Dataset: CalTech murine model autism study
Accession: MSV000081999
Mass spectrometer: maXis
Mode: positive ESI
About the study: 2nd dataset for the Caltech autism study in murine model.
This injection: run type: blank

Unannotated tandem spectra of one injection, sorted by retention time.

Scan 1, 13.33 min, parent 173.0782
strong (>30%): 173.0775
medium (5-30%): 130.0578 135.0422

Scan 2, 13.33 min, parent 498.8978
strong (>30%): 158.9615 226.9514
medium (5-30%): 90.9745 101.0696 200.1988 252.8837 294.9388 298.1025 362.9214 430.9113

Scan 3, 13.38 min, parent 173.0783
strong (>30%): 173.0766
medium (5-30%): 130.0595 131.0604 133.0753 133.9236 133.9753 140.0881 148.0818
weak (<5%): 155.0653 169.9517

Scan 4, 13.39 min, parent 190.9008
strong (>30%): 87.9775 104.0065 115.1020 125.0721 167.8917 167.9584 190.9028
medium (5-30%): 107.0593 148.9584 150.9326

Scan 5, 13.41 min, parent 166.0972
strong (>30%): 124.0851 166.1002
medium (5-30%): 84.0423 122.0703 125.0796
weak (<5%): 147.9491

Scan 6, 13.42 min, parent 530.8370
strong (>30%): 90.9766 158.9621 226.9503
medium (5-30%): 132.9890 206.0470 294.9356 376.2133 391.1974 446.9889 527.4152

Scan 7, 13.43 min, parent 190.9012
strong (>30%): 104.0083
medium (5-30%): 82.9456 87.9720 119.0465 125.0678 146.9883 147.0215 147.0975 148.9367 150.0995

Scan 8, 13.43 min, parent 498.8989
strong (>30%): 158.9654 226.9498
medium (5-30%): 90.9767 122.9369 165.9268 218.9201 294.9392 362.9225 430.9136 438.1132

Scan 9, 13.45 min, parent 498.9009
strong (>30%): 226.9505
medium (5-30%): 101.0705 162.9950 230.9891 252.8834 296.9861 362.9037 430.9175 432.8365 497.3167

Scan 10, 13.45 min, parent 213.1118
strong (>30%): 213.1106
medium (5-30%): 130.0654 130.0899 170.0934 172.0794 188.9027 195.1325
weak (<5%): 144.0507 161.0912 194.0592

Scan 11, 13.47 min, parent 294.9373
strong (>30%): 90.9758 158.9632 226.9492
medium (5-30%): 158.1940 179.1165 193.1439 225.1513 235.0843 254.0942 280.0881

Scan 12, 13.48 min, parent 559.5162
strong (>30%): 559.5182
medium (5-30%): 158.9646 226.9540
weak (<5%): 90.9755 226.9145 288.9449 326.8786 353.8247 420.8940 494.9529
